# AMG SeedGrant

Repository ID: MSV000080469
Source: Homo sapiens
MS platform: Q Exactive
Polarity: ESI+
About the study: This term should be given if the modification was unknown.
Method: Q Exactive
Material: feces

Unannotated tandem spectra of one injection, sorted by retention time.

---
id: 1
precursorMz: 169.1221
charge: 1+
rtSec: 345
ms2:
- [79.0547, 0.07]
- [81.0340, 0.16]
- [81.0704, 1.00]
- [83.0496, 0.08]
- [83.0860, 0.07]
- [93.0702, 0.05]
- [95.0495, 0.26]
- [95.0859, 0.07]
- [99.0444, 0.13]
- [105.0701, 0.04]
- [107.0858, 0.05]
- [109.0650, 0.14]
- [109.1014, 0.13]
- [123.1168, 0.38]
- [133.1010, 0.06]
- [151.1115, 0.07]
- [169.1221, 0.06]

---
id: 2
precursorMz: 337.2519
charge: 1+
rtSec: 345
ms2:
- [95.0861, 0.02]
- [107.0857, 0.02]
- [145.1009, 0.03]
- [149.1329, 0.02]
- [199.1479, 0.02]
- [201.1636, 0.02]
- [209.1323, 0.06]
- [215.1792, 0.02]
- [223.1482, 0.02]
- [225.1637, 0.02]
- [227.1427, 0.06]
- [237.1633, 0.02]
- [255.1738, 0.08]
- [281.1901, 0.02]
- [293.2256, 0.02]
- [309.2571, 0.18]
- [319.2420, 0.20]
- [337.2523, 1.00]

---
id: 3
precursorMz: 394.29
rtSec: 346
ms2:
- [145.1013, 0.08]
- [146.1042, 0.10]
- [310.2604, 0.60]
- [311.2641, 0.11]
- [312.2673, 0.66]
- [320.2442, 0.05]
- [322.2516, 0.05]
- [338.2554, 0.12]
- [340.2619, 0.24]
- [356.2658, 0.28]
- [358.2722, 1.00]
- [374.2765, 0.14]
- [376.2829, 0.98]
- [394.2947, 0.21]

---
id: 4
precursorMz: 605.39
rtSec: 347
ms2:
- [89.0602, 0.03]
- [309.2575, 0.11]
- [337.2527, 0.04]
- [355.2624, 0.15]
- [373.2737, 0.13]
- [391.2841, 0.04]
- [392.2467, 0.33]
- [392.7471, 0.06]
- [401.2518, 0.27]
- [401.7542, 0.03]
- [410.2571, 0.45]
- [410.7582, 0.05]
- [429.2322, 0.02]
- [447.2410, 0.03]
- [605.3947, 1.00]

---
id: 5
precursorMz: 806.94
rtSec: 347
ms2:
- [81.0342, 0.07]
- [155.0706, 0.07]
- [413.2655, 0.46]
- [414.2685, 0.84]
- [415.2718, 1.00]
- [416.2758, 0.40]

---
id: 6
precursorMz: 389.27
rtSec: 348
ms2:
- [215.1791, 0.10]
- [229.1581, 0.04]
- [231.1746, 0.04]
- [307.2411, 0.04]
- [325.2520, 1.00]
- [335.2357, 0.15]
- [353.2468, 0.41]
- [371.2575, 0.85]
- [389.2684, 0.33]

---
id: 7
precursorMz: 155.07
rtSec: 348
ms2:
- [95.0495, 1.00]
- [95.0859, 0.05]
- [97.0651, 0.10]
- [113.9638, 0.09]
- [123.0441, 0.05]
- [125.0598, 0.13]
- [127.0754, 0.22]
- [155.0701, 0.40]

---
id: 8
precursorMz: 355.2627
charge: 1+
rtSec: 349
ms2:
- [145.1011, 0.11]
- [147.1161, 0.02]
- [149.1322, 0.05]
- [215.1784, 0.03]
- [245.1532, 0.03]
- [309.2571, 0.59]
- [337.2521, 0.11]
- [355.2626, 1.00]

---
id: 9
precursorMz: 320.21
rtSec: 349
ms2:
- [81.0704, 0.21]
- [123.1169, 1.00]
- [183.1378, 0.13]
- [243.1588, 0.44]

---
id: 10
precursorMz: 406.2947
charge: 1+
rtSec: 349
ms2:
- [147.1166, 0.04]
- [325.2520, 0.38]
- [353.2470, 0.14]
- [371.2576, 1.00]
- [389.2680, 0.43]

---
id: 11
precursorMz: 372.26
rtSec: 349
ms2:
- [145.1010, 0.07]
- [146.1044, 0.05]
- [147.1166, 0.17]
- [148.1200, 0.15]
- [308.2449, 0.11]
- [325.2520, 0.05]
- [326.2555, 1.00]
- [336.2396, 0.13]
- [354.2503, 0.29]
- [372.2610, 0.73]

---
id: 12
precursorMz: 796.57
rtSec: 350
ms2:
- [309.2567, 0.07]
- [325.2521, 0.17]
- [353.2468, 0.08]
- [355.2627, 0.13]
- [371.2576, 0.89]
- [372.2614, 0.10]
- [373.2723, 0.31]
- [389.2681, 1.00]
- [390.2715, 0.11]
- [391.2831, 0.59]
- [406.2947, 0.58]
- [407.2984, 0.06]
- [408.3065, 0.06]

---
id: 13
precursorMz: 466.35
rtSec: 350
ms2:
- [251.1786, 0.04]
- [287.2001, 0.12]
- [295.2055, 0.05]
- [313.2156, 0.15]
- [377.2834, 0.24]
- [395.2940, 1.00]
- [413.3049, 0.48]
- [431.3156, 0.41]
- [466.3517, 0.10]

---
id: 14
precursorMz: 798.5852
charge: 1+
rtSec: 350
ms2:
- [309.2574, 0.11]
- [326.2551, 0.06]
- [355.2620, 0.17]
- [371.2578, 0.21]
- [372.2609, 0.30]
- [373.2707, 0.51]
- [374.2732, 0.09]
- [375.2786, 0.05]
- [389.2673, 0.23]
- [390.2712, 0.33]
- [391.2825, 1.00]
- [392.2871, 0.19]
- [393.2886, 0.11]
- [406.2950, 0.12]
- [407.2980, 0.22]
- [408.3042, 0.15]
- [411.2501, 0.14]
- [412.2542, 0.05]

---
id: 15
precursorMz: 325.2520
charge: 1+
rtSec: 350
ms2:
- [95.0860, 0.01]
- [105.0701, 0.01]
- [107.0859, 0.01]
- [109.1015, 0.01]
- [145.1011, 0.06]
- [147.1167, 0.16]
- [159.1167, 0.01]
- [161.1322, 0.02]
- [165.1273, 0.03]
- [197.1323, 0.02]
- [199.1480, 0.02]
- [211.1478, 0.02]
- [213.1635, 0.02]
- [215.1793, 0.02]
- [229.1586, 0.01]
- [255.2102, 0.02]
- [307.2414, 0.11]
- [325.2522, 1.00]

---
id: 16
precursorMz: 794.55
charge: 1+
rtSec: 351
ms2:
- [325.2521, 0.17]
- [353.2469, 0.07]
- [371.2577, 0.85]
- [389.2682, 1.00]
- [406.2947, 0.62]

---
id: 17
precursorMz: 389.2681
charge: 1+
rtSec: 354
ms2:
- [145.1012, 0.05]
- [147.1166, 0.14]
- [307.2415, 0.06]
- [325.2521, 0.70]
- [335.2366, 0.11]
- [353.2470, 0.25]
- [371.2576, 1.00]
- [389.2683, 0.07]

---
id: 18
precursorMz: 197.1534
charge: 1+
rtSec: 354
ms2:
- [81.0704, 0.73]
- [83.0860, 0.31]
- [85.0289, 0.12]
- [91.0546, 0.11]
- [93.0703, 0.13]
- [95.0859, 1.00]
- [97.1015, 0.20]
- [105.0701, 0.14]
- [109.0650, 0.11]
- [109.1014, 0.13]
- [119.0857, 0.35]
- [121.1013, 0.08]
- [123.0806, 0.19]
- [133.1011, 0.19]
- [135.1168, 0.19]
- [137.1324, 0.31]
- [161.1323, 0.40]
- [179.1431, 0.08]

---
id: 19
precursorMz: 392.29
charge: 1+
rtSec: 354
ms2:
- [145.1011, 0.09]
- [146.1044, 0.08]
- [149.0232, 0.48]
- [149.1327, 0.04]
- [150.0266, 0.25]
- [167.0338, 0.10]
- [168.0373, 0.06]
- [216.1829, 0.05]
- [309.2569, 0.04]
- [310.2605, 0.92]
- [320.2449, 0.09]
- [328.2662, 0.15]
- [338.2555, 0.33]
- [356.2657, 1.00]
- [374.2757, 0.98]
- [392.2861, 0.18]

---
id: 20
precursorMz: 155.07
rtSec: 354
ms2:
- [83.0861, 0.12]
- [95.0496, 1.00]
- [97.0652, 0.10]
- [113.9639, 0.10]
- [125.0598, 0.14]
- [127.0754, 0.24]
- [155.0702, 0.41]

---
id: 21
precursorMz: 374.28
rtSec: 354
ms2:
- [310.2603, 0.13]
- [320.2450, 0.05]
- [338.2555, 0.30]
- [356.2660, 1.00]
- [374.2763, 0.50]

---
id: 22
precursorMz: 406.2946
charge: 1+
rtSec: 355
ms2:
- [325.2521, 0.32]
- [353.2473, 0.12]
- [371.2576, 1.00]
- [389.2681, 0.45]

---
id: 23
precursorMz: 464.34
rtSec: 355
ms2:
- [285.1847, 0.14]
- [383.2941, 0.04]
- [393.2781, 0.20]
- [411.2888, 1.00]
- [429.2996, 0.49]
- [447.3077, 0.06]
- [464.3375, 0.59]

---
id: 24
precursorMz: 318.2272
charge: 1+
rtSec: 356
ms2:
- [81.0704, 0.11]
- [83.0861, 0.05]
- [85.0654, 0.11]
- [95.0860, 0.04]
- [99.0808, 0.17]
- [107.0860, 0.07]
- [121.1011, 0.06]
- [123.1170, 0.07]
- [163.1479, 0.59]
- [181.1585, 1.00]
- [212.2010, 0.06]
- [241.1794, 0.59]

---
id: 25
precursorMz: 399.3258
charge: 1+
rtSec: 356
ms2:
- [81.0707, 0.10]
- [95.0860, 0.13]
- [109.1015, 0.17]
- [121.1017, 0.10]
- [127.1122, 0.10]
- [135.1172, 0.09]
- [149.1328, 0.11]
- [159.1170, 0.11]
- [161.1325, 0.12]
- [191.1792, 0.10]
- [201.1642, 0.12]
- [203.1799, 0.10]
- [271.2051, 0.14]
- [363.2563, 0.10]
- [363.3041, 0.15]
- [381.2719, 0.10]
- [381.3149, 0.65]
- [399.3260, 1.00]

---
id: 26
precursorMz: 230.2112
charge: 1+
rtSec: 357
ms2:
- [202.2163, 1.00]
- [212.2006, 0.36]
- [230.2111, 0.65]

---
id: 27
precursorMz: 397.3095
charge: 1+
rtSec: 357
ms2:
- [81.0704, 0.03]
- [95.0859, 0.05]
- [109.1014, 0.06]
- [119.0855, 0.05]
- [133.1010, 0.05]
- [185.1534, 0.04]
- [186.1565, 0.03]
- [203.1794, 0.15]
- [229.1582, 0.07]
- [269.1898, 0.03]
- [271.1687, 0.04]
- [285.1845, 0.35]
- [313.2164, 0.03]
- [321.2582, 0.04]
- [323.2356, 0.04]
- [361.2865, 0.04]
- [379.2992, 0.41]
- [397.3098, 1.00]

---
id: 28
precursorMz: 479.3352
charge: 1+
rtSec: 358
ms2:
- [81.0705, 0.26]
- [95.0859, 0.28]
- [99.0808, 0.23]
- [109.1015, 0.15]
- [119.0858, 0.17]
- [121.1014, 0.19]
- [133.1011, 0.16]
- [135.1166, 0.15]
- [161.1323, 0.18]
- [221.1533, 0.29]
- [223.1684, 0.18]
- [307.2823, 0.34]
- [327.2307, 0.15]
- [407.2956, 0.23]
- [425.3046, 0.49]
- [433.1358, 0.22]
- [443.3148, 1.00]
- [461.3263, 0.86]

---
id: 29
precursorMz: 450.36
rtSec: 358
ms2:
- [81.0704, 0.04]
- [109.1013, 0.08]
- [111.1169, 0.04]
- [203.1795, 0.04]
- [229.1587, 0.05]
- [257.1703, 0.04]
- [269.1891, 0.05]
- [271.2042, 0.04]
- [285.1845, 0.45]
- [287.2002, 0.11]
- [379.2990, 0.40]
- [397.3094, 1.00]
- [415.3201, 0.77]
- [433.3307, 0.53]
- [450.3569, 0.79]

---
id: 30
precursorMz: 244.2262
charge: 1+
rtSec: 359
ms2:
- [83.0861, 0.06]
- [87.0443, 0.05]
- [184.2056, 0.12]
- [202.2162, 1.00]
- [226.2162, 0.14]
- [244.2267, 0.84]

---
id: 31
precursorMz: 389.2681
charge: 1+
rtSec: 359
ms2:
- [145.1010, 0.05]
- [147.1166, 0.14]
- [307.2413, 0.07]
- [325.2520, 0.75]
- [335.2366, 0.11]
- [353.2468, 0.25]
- [371.2574, 1.00]
- [389.2684, 0.09]

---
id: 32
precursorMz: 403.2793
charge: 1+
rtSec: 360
ms2:
- [81.0705, 0.07]
- [95.0860, 0.07]
- [106.0501, 0.40]
- [109.1014, 0.07]
- [121.1012, 0.08]
- [145.0607, 0.64]
- [151.0750, 0.06]
- [163.0711, 0.12]
- [191.1064, 0.06]
- [203.1790, 0.08]
- [206.1621, 0.09]
- [223.2051, 0.25]
- [252.2325, 0.12]
- [270.2426, 0.18]
- [298.2371, 0.81]
- [357.2797, 0.16]
- [367.2612, 0.32]
- [385.2708, 1.00]

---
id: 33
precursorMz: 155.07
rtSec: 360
ms2:
- [95.0495, 1.00]
- [97.0651, 0.11]
- [113.9638, 0.13]
- [123.0441, 0.04]
- [125.0597, 0.13]
- [127.0753, 0.25]
- [131.9742, 0.05]
- [155.0701, 0.43]

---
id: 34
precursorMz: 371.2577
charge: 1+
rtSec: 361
ms2:
- [145.1010, 0.13]
- [147.1166, 0.30]
- [161.1322, 0.05]
- [165.1271, 0.06]
- [213.1632, 0.04]
- [307.2405, 0.09]
- [325.2520, 1.00]
- [335.2360, 0.14]
- [353.2465, 0.32]
- [371.2572, 0.78]

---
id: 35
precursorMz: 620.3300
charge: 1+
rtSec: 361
ms2:
- [85.1017, 0.24]
- [89.0602, 0.63]
- [133.0858, 0.37]
- [143.0338, 0.41]
- [145.0494, 0.29]
- [177.1120, 0.20]
- [206.9949, 0.18]
- [225.0059, 1.00]
- [229.2157, 0.40]
- [239.1485, 0.11]
- [273.2417, 0.18]
- [283.1746, 0.19]
- [357.0856, 0.21]
- [379.3046, 0.14]
- [423.3307, 0.51]
- [463.1471, 0.28]
- [603.3043, 0.48]
- [620.3265, 0.20]

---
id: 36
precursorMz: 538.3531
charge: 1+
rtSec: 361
ms2:
- [120.0809, 0.13]
- [145.1011, 0.10]
- [147.1166, 0.03]
- [149.1322, 0.04]
- [166.0861, 0.21]
- [201.1639, 0.03]
- [215.1806, 0.02]
- [245.1530, 0.03]
- [309.2569, 0.43]
- [319.2429, 0.04]
- [337.2520, 0.12]
- [355.2625, 0.31]
- [373.2733, 0.14]
- [492.3461, 0.06]
- [502.3255, 0.04]
- [503.3351, 0.03]
- [520.3417, 0.19]
- [538.3517, 1.00]

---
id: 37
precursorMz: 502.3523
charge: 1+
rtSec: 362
ms2:
- [86.0969, 0.12]
- [132.1019, 0.17]
- [145.1011, 0.02]
- [147.1168, 0.06]
- [165.1277, 0.02]
- [207.1017, 0.03]
- [307.2421, 0.03]
- [325.2522, 0.34]
- [335.2367, 0.04]
- [353.2473, 0.09]
- [371.2575, 0.19]
- [456.3472, 0.16]
- [484.3422, 0.15]
- [502.3532, 1.00]

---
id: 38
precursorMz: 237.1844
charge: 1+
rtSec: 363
ms2:
- [81.0704, 0.13]
- [95.0860, 0.29]
- [107.0858, 0.10]
- [109.1015, 0.20]
- [121.1013, 0.13]
- [123.1169, 0.08]
- [137.1324, 0.05]
- [145.1012, 0.05]
- [159.1167, 0.05]
- [163.1116, 0.04]
- [175.1480, 0.09]
- [177.1636, 1.00]
- [181.1220, 0.10]
- [191.1795, 0.07]
- [201.1637, 0.27]
- [219.1379, 0.06]
- [219.1741, 0.59]
- [237.1844, 0.60]

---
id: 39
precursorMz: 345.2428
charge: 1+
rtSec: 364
ms2:
- [81.0703, 0.01]
- [83.0497, 0.01]
- [97.0652, 0.23]
- [107.0861, 0.01]
- [109.0287, 0.01]
- [109.0649, 0.21]
- [113.0601, 0.02]
- [141.0544, 0.10]
- [155.0701, 0.09]
- [189.1634, 0.02]
- [190.1675, 0.01]
- [253.1959, 0.01]
- [271.2052, 0.09]
- [281.2261, 0.03]
- [299.2362, 0.05]
- [327.2331, 0.09]
- [328.2041, 0.03]
- [345.2421, 1.00]

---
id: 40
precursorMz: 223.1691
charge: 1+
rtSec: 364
ms2:
- [79.0548, 0.15]
- [81.0704, 0.45]
- [93.0702, 0.47]
- [95.0859, 0.59]
- [107.0858, 0.39]
- [109.1015, 0.38]
- [121.1013, 0.44]
- [135.0800, 0.21]
- [145.1010, 0.19]
- [147.1168, 0.27]
- [149.0959, 0.33]
- [153.0909, 0.19]
- [163.1479, 0.90]
- [167.1069, 0.16]
- [177.1637, 0.17]
- [187.1478, 0.69]
- [205.1589, 0.65]
- [223.1690, 1.00]

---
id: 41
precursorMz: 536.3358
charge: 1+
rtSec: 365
ms2:
- [95.0859, 0.02]
- [120.0808, 0.17]
- [145.1014, 0.03]
- [147.1165, 0.08]
- [161.1323, 0.02]
- [165.1270, 0.02]
- [166.0861, 0.35]
- [182.0804, 0.03]
- [199.1480, 0.01]
- [307.2408, 0.04]
- [325.2521, 0.35]
- [335.2363, 0.05]
- [353.2471, 0.12]
- [371.2571, 0.20]
- [455.3165, 0.02]
- [490.3314, 0.12]
- [518.3259, 0.10]
- [536.3356, 1.00]

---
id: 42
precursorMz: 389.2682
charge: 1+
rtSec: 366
ms2:
- [145.1010, 0.06]
- [147.1167, 0.15]
- [165.1269, 0.04]
- [307.2414, 0.08]
- [325.2520, 0.76]
- [335.2364, 0.11]
- [353.2468, 0.28]
- [371.2573, 1.00]
- [389.2676, 0.13]

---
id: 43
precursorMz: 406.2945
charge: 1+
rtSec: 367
ms2:
- [93.0702, 0.05]
- [107.0858, 0.05]
- [147.1166, 0.04]
- [149.1324, 0.34]
- [325.2521, 0.36]
- [329.1954, 0.11]
- [335.2362, 0.05]
- [353.2467, 0.14]
- [371.2575, 1.00]
- [389.2681, 0.45]

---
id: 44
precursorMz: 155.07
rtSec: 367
ms2:
- [95.0496, 1.00]
- [97.0652, 0.10]
- [113.9639, 0.11]
- [123.0441, 0.05]
- [125.0598, 0.12]
- [127.0754, 0.22]
- [131.9742, 0.06]
- [155.0702, 0.40]

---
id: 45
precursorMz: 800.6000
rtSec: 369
ms2:
- [89.0602, 0.06]
- [337.2513, 0.14]
- [355.2626, 0.76]
- [356.2655, 0.16]
- [357.2778, 0.17]
- [373.2734, 0.55]
- [374.2762, 0.10]
- [391.2820, 0.05]
- [408.3106, 1.00]
- [409.3127, 0.18]
- [410.2580, 0.12]
- [410.3173, 0.10]
- [413.2663, 0.05]

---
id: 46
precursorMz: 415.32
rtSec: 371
ms2:
- [81.0704, 0.05]
- [95.0859, 0.05]
- [105.0702, 0.07]
- [119.0857, 0.43]
- [133.1012, 0.11]
- [147.1167, 0.06]
- [175.1480, 1.00]
- [397.3101, 0.31]
- [415.3210, 0.14]

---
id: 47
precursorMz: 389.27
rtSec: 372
ms2:
- [145.1011, 0.05]
- [147.1167, 0.13]
- [307.2417, 0.07]
- [325.2521, 0.72]
- [335.2362, 0.10]
- [353.2469, 0.30]
- [371.2575, 1.00]
- [389.2674, 0.16]

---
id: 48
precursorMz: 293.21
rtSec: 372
ms2:
- [81.0703, 0.04]
- [95.0861, 0.03]
- [99.0807, 0.01]
- [109.1012, 0.04]
- [131.0857, 0.02]
- [133.1011, 0.03]
- [137.0955, 0.02]
- [147.1166, 0.02]
- [151.1118, 0.11]
- [159.1167, 0.02]
- [165.1272, 0.01]
- [168.1018, 0.02]
- [177.1274, 0.04]
- [247.2048, 0.04]
- [257.1897, 0.04]
- [275.1694, 0.02]
- [275.1999, 0.21]
- [293.2105, 1.00]

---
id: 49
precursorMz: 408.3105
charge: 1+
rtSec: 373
ms2:
- [319.2414, 0.05]
- [337.2520, 0.30]
- [355.2627, 1.00]
- [373.2731, 0.60]
- [408.3103, 0.35]

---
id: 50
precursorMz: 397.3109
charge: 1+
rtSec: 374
ms2:
- [81.0704, 0.06]
- [95.0859, 0.07]
- [109.1015, 0.09]
- [133.1011, 0.05]
- [135.1165, 0.06]
- [145.1008, 0.05]
- [147.1165, 0.07]
- [149.1319, 0.05]
- [159.1166, 0.10]
- [161.1324, 0.07]
- [199.1472, 0.05]
- [213.1637, 0.06]
- [215.1795, 0.05]
- [253.1949, 0.35]
- [283.2412, 0.06]
- [379.2484, 0.08]
- [379.2988, 0.21]
- [397.3091, 1.00]

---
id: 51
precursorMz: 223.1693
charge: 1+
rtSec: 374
ms2:
- [81.0704, 0.34]
- [93.0703, 0.51]
- [95.0859, 0.42]
- [107.0858, 0.41]
- [109.1014, 0.34]
- [121.1012, 0.40]
- [123.1171, 0.14]
- [131.0854, 0.15]
- [135.0803, 0.33]
- [145.1013, 0.14]
- [149.0960, 0.37]
- [153.0908, 0.21]
- [163.1479, 1.00]
- [167.1065, 0.19]
- [177.1633, 0.17]
- [187.1477, 0.50]
- [205.1585, 0.61]
- [223.1689, 0.82]

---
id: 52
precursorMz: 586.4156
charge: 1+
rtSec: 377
ms2:
- [89.0601, 0.07]
- [133.0858, 0.08]
- [199.1691, 1.00]
- [569.3887, 0.10]
- [586.4153, 0.11]

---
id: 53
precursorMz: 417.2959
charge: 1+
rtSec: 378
ms2:
- [106.0502, 0.48]
- [116.0342, 0.05]
- [145.0606, 0.82]
- [163.0711, 0.13]
- [187.0712, 0.07]
- [199.1691, 0.16]
- [237.2209, 0.25]
- [266.2476, 0.14]
- [284.2579, 0.21]
- [312.2528, 1.00]
- [381.2745, 0.24]
- [399.2847, 0.96]
- [417.2975, 0.05]

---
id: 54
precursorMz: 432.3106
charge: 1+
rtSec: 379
ms2:
- [76.0399, 0.28]
- [89.0604, 0.02]
- [119.0856, 0.02]
- [133.0861, 0.02]
- [135.1169, 0.02]
- [147.1165, 0.02]
- [149.1327, 0.02]
- [158.0810, 0.01]
- [161.1322, 0.02]
- [175.1478, 0.05]
- [201.1636, 0.02]
- [229.1588, 0.02]
- [321.2569, 0.09]
- [339.2674, 0.16]
- [396.2986, 0.02]
- [414.3001, 0.31]
- [415.2535, 0.02]
- [432.3105, 1.00]

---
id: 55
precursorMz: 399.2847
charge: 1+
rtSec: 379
ms2:
- [116.0344, 0.09]
- [145.0607, 1.00]
- [187.0713, 0.06]
- [381.2747, 0.24]
- [381.3161, 0.06]
- [399.2846, 0.54]

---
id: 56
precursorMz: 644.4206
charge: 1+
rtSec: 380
ms2:
- [103.0393, 0.12]
- [199.1691, 1.00]
- [644.4206, 0.18]

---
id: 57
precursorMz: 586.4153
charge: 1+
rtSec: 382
ms2:
- [89.0601, 0.08]
- [133.0859, 0.08]
- [199.1690, 1.00]
- [569.3893, 0.12]
- [586.4161, 0.12]

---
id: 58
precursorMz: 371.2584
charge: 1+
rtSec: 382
ms2:
- [121.0649, 1.00]
- [135.0802, 0.07]
- [147.0803, 0.15]
- [161.0959, 0.10]
- [173.0958, 0.06]
- [201.1634, 0.08]
- [219.1740, 0.11]
- [237.1840, 0.04]
- [249.1845, 0.06]
- [325.2520, 0.05]
- [335.2362, 0.21]
- [353.2468, 0.22]
- [371.2551, 0.24]

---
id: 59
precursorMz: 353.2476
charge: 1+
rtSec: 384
ms2:
- [95.0859, 0.07]
- [109.1015, 0.05]
- [121.0649, 0.31]
- [135.0805, 0.07]
- [135.1170, 0.05]
- [145.1010, 0.05]
- [147.0803, 0.24]
- [161.0960, 0.09]
- [173.0960, 0.16]
- [175.1479, 0.09]
- [189.1631, 0.05]
- [201.1634, 0.12]
- [215.1797, 0.05]
- [227.1786, 0.05]
- [233.1904, 0.06]
- [293.1725, 0.05]
- [335.2362, 0.58]
- [353.2470, 1.00]

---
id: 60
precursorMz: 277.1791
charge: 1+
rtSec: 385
ms2:
- [81.0703, 0.08]
- [93.0703, 0.05]
- [95.0861, 0.08]
- [109.1015, 0.05]
- [111.0442, 0.15]
- [121.1012, 0.11]
- [135.1165, 0.12]
- [137.0596, 1.00]
- [147.1167, 0.07]
- [149.1322, 0.06]
- [161.0960, 0.06]
- [163.1116, 0.05]
- [175.1115, 0.06]
- [203.1791, 0.12]
- [231.1741, 0.16]
- [249.1840, 0.18]
- [259.2053, 0.06]
- [277.1796, 0.33]
